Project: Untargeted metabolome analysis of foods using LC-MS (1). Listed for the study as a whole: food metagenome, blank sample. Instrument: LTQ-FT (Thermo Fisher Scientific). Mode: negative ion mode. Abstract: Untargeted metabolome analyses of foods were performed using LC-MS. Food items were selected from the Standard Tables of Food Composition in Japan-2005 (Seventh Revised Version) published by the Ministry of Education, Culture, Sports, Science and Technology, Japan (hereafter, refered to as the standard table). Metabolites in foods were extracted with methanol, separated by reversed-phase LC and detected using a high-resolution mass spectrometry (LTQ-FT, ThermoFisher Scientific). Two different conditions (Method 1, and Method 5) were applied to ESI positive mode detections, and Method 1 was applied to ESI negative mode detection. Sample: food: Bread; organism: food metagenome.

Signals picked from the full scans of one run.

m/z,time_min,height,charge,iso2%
605.444,103.88,9.7e3,1,-
820.611,103.92,1.9e4,1,22
368.318,103.92,1.7e4,1,-
815.461,103.92,7.1e3,1,-
905.581,103.92,6.8e3,-,-
458.296,103.96,1.5e4,1,-
594.352,103.96,1.2e4,1,-
587.434,103.96,6.9e3,1,-
1062.667,103.96,6.9e3,1,30
787.480,103.96,6.5e3,1,31
855.552,104.01,2.5e4,1,-
989.682,104.09,3.3e4,1,12
825.541,104.09,9.4e3,1,-
515.277,104.13,3.9e4,1,24
453.287,104.13,3.6e4,1,-
513.309,104.13,1.0e4,1,-
553.317,104.13,9.8e3,1,30
441.302,104.13,9.5e3,1,-
1053.641,104.13,9.5e3,1,44
515.324,104.13,6.7e3,-,-
490.131,104.18,4.2e4,1,102
952.655,104.18,3.6e4,1,-
637.383,104.18,2.5e4,1,-
525.306,104.18,1.8e4,1,-
343.286,104.18,1.2e4,1,-
494.125,104.18,1.2e4,-,-
598.247,104.18,1.1e4,1,-
973.604,104.18,1.1e4,1,27
988.631,104.18,1.0e4,1,41
809.546,104.18,9.5e3,1,-
283.265,104.18,6.3e3,-,-
865.594,104.22,3.2e4,1,-
1121.815,104.22,2.7e4,1,24
690.590,104.22,1.0e4,-,-
995.675,104.22,8.1e3,1,-
789.246,104.22,7.4e3,-,-
769.497,104.22,7.1e3,-,-
709.492,104.31,1.7e4,1,-
299.260,104.35,1.6e4,1,-
1049.540,104.44,2.8e4,1,59
1069.598,104.44,2.3e4,1,13
1059.569,104.44,2.0e4,1,31
1002.577,104.44,8.5e3,1,-
1009.592,104.44,6.4e3,1,25
983.577,104.48,1.7e4,1,-
1471.901,104.52,8.0e3,1,47
1001.572,104.57,1.0e4,-,-
1405.931,104.57,6.4e3,1,-
789.200,104.65,1.1e4,-,-
520.315,104.69,2.6e4,1,-
769.499,104.69,2.0e4,1,-
598.249,104.69,1.3e4,-,-
557.245,104.69,7.4e3,-,-
183.134,104.73,3.1e4,-,-
309.175,104.73,1.9e4,1,92
995.679,104.73,1.8e4,1,27
677.028,104.73,1.3e4,-,-
1088.794,104.73,1.0e4,1,-
613.822,104.73,1.0e4,-,-
481.136,104.73,9.6e3,-,-
518.466,104.73,8.5e3,-,-
1270.898,104.73,7.4e3,-,-
843.105,104.77,1.9e4,-,-
964.837,104.77,1.8e4,-,-
962.255,104.77,1.7e4,-,-
183.335,104.77,1.5e4,-,-
914.641,104.77,1.5e4,-,-
967.432,104.77,1.4e4,-,-
458.314,104.77,1.4e4,-,-
516.975,104.77,1.3e4,-,-
460.326,104.77,1.3e4,-,-
959.686,104.77,1.2e4,-,-
747.093,104.77,1.2e4,-,-
1120.625,104.77,1.1e4,-,-
783.515,104.77,9.2e3,1,-
913.644,104.77,9.1e3,-,-
921.901,104.77,8.1e3,-,-
304.994,104.77,7.7e3,-,-
909.471,104.77,7.3e3,-,-
615.798,104.77,6.8e3,-,-
1343.899,104.77,6.7e3,-,-
966.133,104.77,6.6e3,-,-
923.477,104.77,6.5e3,-,-
916.679,104.80,2.8e4,1,-
457.307,104.80,2.5e4,1,15
457.307,104.80,2.4e4,1,16
915.691,104.80,2.1e4,1,42
457.301,104.80,2.1e4,1,-
614.745,104.80,1.6e4,-,-
750.211,104.80,1.5e4,-,-
562.956,104.80,1.5e4,-,-
283.265,104.80,1.5e4,-,-
457.330,104.80,1.4e4,-,-
612.650,104.80,1.4e4,-,-
560.324,104.80,1.1e4,-,-
503.325,104.80,1.1e4,-,-
325.185,104.80,1.0e4,-,-
424.981,104.80,9.7e3,-,-
610.569,104.80,9.4e3,-,-
1381.119,104.80,9.1e3,-,-
394.624,104.80,9.0e3,-,-
915.535,104.80,8.8e3,1,-
846.081,104.80,8.3e3,-,-
613.696,104.80,7.9e3,-,-
518.840,104.80,7.8e3,-,-
915.515,104.80,7.6e3,1,-
483.725,104.80,7.4e3,-,-
839.169,104.80,7.4e3,-,-
1104.910,104.80,7.4e3,-,-
460.395,104.80,7.3e3,-,-
559.452,104.80,6.9e3,-,-
671.967,104.80,6.8e3,-,-
483.075,104.80,6.7e3,-,-
520.719,104.80,6.7e3,-,-
845.086,104.80,6.4e3,-,-
915.475,104.80,6.4e3,3,-
1267.880,104.84,4.3e4,1,34
916.599,104.84,2.7e4,-,-
457.303,104.84,1.8e4,1,-
519.215,104.84,1.6e4,1,-
562.076,104.84,1.4e4,-,-
690.576,104.84,1.2e4,-,-
953.606,104.84,1.2e4,1,-
561.199,104.84,1.2e4,-,-
847.077,104.84,8.0e3,-,-
674.488,104.84,6.4e3,-,-
865.596,104.88,3.7e4,1,13
655.519,104.88,2.2e4,1,-
613.842,104.88,1.6e4,-,-
327.249,104.88,1.5e4,-,-
748.649,104.88,1.2e4,-,-
1407.951,104.88,1.2e4,-,-
787.637,104.88,1.1e4,1,-
1395.960,104.88,9.9e3,-,-
394.616,104.88,8.4e3,-,-
424.970,104.88,8.1e3,-,-
425.241,104.88,6.8e3,-,-
1104.884,104.88,6.6e3,-,-
502.234,104.88,6.4e3,-,-
689.543,104.91,2.4e4,1,-
807.565,104.91,2.1e4,-,-
735.531,104.91,2.1e4,1,-
657.553,104.91,1.2e4,-,-
731.572,104.91,1.2e4,-,-
809.550,104.91,1.0e4,-,-
552.456,104.91,1.0e4,-,-
373.261,104.91,9.5e3,-,-
969.841,104.91,9.0e3,-,-
733.552,104.91,8.8e3,-,-
1139.829,104.91,7.7e3,1,-
327.259,104.91,6.4e3,-,-
999.595,104.94,4.4e4,1,-
855.552,104.94,2.3e4,-,-
711.508,104.94,2.3e4,-,-
1053.641,104.94,1.4e4,-,-
514.312,104.94,1.3e4,-,-
703.522,104.94,8.1e3,-,-
455.294,104.94,6.9e3,-,-
822.591,104.94,6.7e3,-,-
1147.671,104.98,1.8e4,-,-
690.560,104.98,1.6e4,-,-
613.833,104.98,1.4e4,-,-
394.610,104.98,7.4e3,-,-
552.447,105.02,8.3e3,-,-
557.081,105.16,1.1e4,-,-
613.857,105.16,7.7e3,-,-
326.830,105.20,2.0e4,-,-
482.789,105.20,1.5e4,-,-
190.928,105.20,1.5e4,-,-
522.729,105.20,1.3e4,-,-
328.827,105.20,7.0e3,-,-
628.719,105.24,1.1e4,-,-
